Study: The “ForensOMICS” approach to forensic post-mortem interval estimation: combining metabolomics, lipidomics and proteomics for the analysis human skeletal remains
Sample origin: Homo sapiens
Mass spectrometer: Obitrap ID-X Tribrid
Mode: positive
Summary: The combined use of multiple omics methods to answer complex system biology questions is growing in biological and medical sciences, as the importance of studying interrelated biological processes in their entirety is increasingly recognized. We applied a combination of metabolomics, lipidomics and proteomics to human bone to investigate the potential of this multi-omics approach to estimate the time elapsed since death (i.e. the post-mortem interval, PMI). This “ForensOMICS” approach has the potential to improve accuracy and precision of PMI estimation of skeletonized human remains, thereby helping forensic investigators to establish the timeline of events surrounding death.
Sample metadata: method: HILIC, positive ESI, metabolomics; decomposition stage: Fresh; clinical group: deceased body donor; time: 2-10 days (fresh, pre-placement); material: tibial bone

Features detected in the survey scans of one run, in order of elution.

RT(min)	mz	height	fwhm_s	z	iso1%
2.30	603.0811	1.7e5	3	-	-
2.30	675.4669	1.6e5	3	-	-
2.30	201.1089	1.5e5	5	-	-
2.30	718.9948	1.4e5	3	-	-
2.30	215.1016	1.1e5	6	-	-
2.30	288.1542	1.1e5	6	-	-
2.30	367.2684	1.0e5	5	-	-
2.30	577.3648	9.9e4	6	-	-
2.30	588.7391	8.2e4	6	-	-
2.30	229.1037	7.8e4	3	-	-
2.30	696.9801	7.8e4	5	-	-
2.30	775.9834	7.1e4	10	-	-
2.30	328.2654	6.5e4	11	-	-
2.30	102.1273	6.2e4	11	-	-
2.30	311.2050	6.1e4	5	-	-
2.30	310.1361	5.5e4	5	-	-
2.30	144.1013	5.4e4	5	-	-
2.30	103.9551	5.0e4	10	-	-
2.30	250.9991	4.9e4	12	-	-
2.31	681.8069	1.9e5	5	-	-
2.31	228.2675	1.9e5	3	-	-
2.31	643.1124	1.9e5	6	-	-
2.31	776.5338	1.7e5	5	2	65
2.31	718.4925	8.8e4	5	-	-
2.32	258.2780	3.2e5	4	-	-
2.32	740.5058	1.2e5	3	-	-
2.32	423.2740	6.5e4	8	-	-
2.32	356.2269	5.5e4	3	-	-
2.32	763.5232	5.3e4	3	-	-
2.34	798.5470	1.5e5	5	2	74
2.34	553.0511	7.1e4	3	3	84
2.34	285.1298	5.9e4	4	-	-
2.35	687.4297	2.0e5	10	-	-
2.35	731.4566	1.9e5	3	-	-
2.35	366.2246	1.8e5	5	1	31
2.35	753.4690	1.6e5	2	-	-
2.35	570.4557	1.2e5	2	-	-
2.35	567.7265	1.1e5	4	3	104
2.35	820.5592	1.1e5	3	2	72
2.35	115.0941	9.8e4	6	-	-
2.35	955.6531	9.7e4	8	-	-
2.35	483.8770	9.6e4	14	-	-
2.35	797.9970	9.5e4	11	-	-
2.35	219.1735	9.5e4	5	-	-
2.35	533.3391	9.4e4	12	-	-
2.35	258.1439	9.3e4	3	-	-
2.35	785.0336	9.3e4	2	-	-
2.35	229.1901	9.1e4	6	-	-
2.35	617.7561	8.6e4	3	3	88
2.35	286.2728	7.7e4	2	-	-
2.35	762.5182	7.6e4	3	2	114
2.35	842.5731	7.5e4	6	-	-
2.35	582.0354	6.8e4	12	-	-
2.35	400.3775	6.7e4	4	-	-
2.35	540.4453	6.5e4	18	-	-
2.35	158.0806	6.5e4	6	-	-
2.35	572.9316	6.2e4	10	-	-
2.35	668.9816	6.2e4	21	-	-
2.35	603.4158	6.0e4	8	-	-
2.35	577.8668	5.7e4	16	-	-
2.35	569.4015	5.5e4	5	-	-
2.35	197.0889	5.1e4	4	-	-
2.35	784.5319	5.0e4	2	-	-
2.35	685.5633	4.9e4	14	-	-
2.36	244.2051	1.1e5	3	-	-
2.36	255.1330	9.7e4	4	-	-
2.36	187.1257	5.5e4	21	-	-
2.37	710.8235	3.4e5	6	-	-
2.37	295.1255	1.9e5	4	-	-
2.37	128.0701	8.4e4	7	-	-
2.37	582.4014	8.0e4	4	3	80
2.37	282.0737	5.6e4	3	-	-
2.37	999.6783	5.4e4	4	-	-
2.38	711.1577	1.4e5	5	-	-
2.38	227.1382	7.9e4	6	-	-
2.38	597.0772	5.6e4	4	3	60
2.38	611.0519	5.2e4	11	-	-
2.39	523.3339	7.3e4	5	-	-
2.39	318.2012	5.7e4	3	-	-
2.40	558.8867	1.1e5	5	2	64
2.40	725.8330	8.0e4	6	-	-
2.41	616.4564	2.8e5	21	-	-
2.41	570.1443	2.2e5	3	-	-
2.41	229.1539	2.2e5	7	-	-
2.41	772.6122	1.7e5	25	-	-
2.41	344.2423	1.4e5	11	-	-
2.41	559.1379	1.3e5	4	-	-
2.41	581.1509	1.3e5	6	2	40
2.41	580.9000	1.2e5	6	-	-
2.41	753.9707	1.2e5	2	-	-
2.41	326.2315	1.2e5	10	-	-
2.41	599.3781	1.2e5	11	-	-
2.41	251.1358	1.2e5	5	-	-
2.41	493.6492	1.2e5	10	-	-
2.41	621.3912	1.1e5	20	1	37
2.41	744.5818	1.1e5	3	-	-
2.41	123.1163	1.0e5	7	-	-
2.41	567.0255	1.0e5	10	-	-
2.41	467.2998	9.9e4	11	-	-
2.41	402.2956	9.7e4	5	-	-
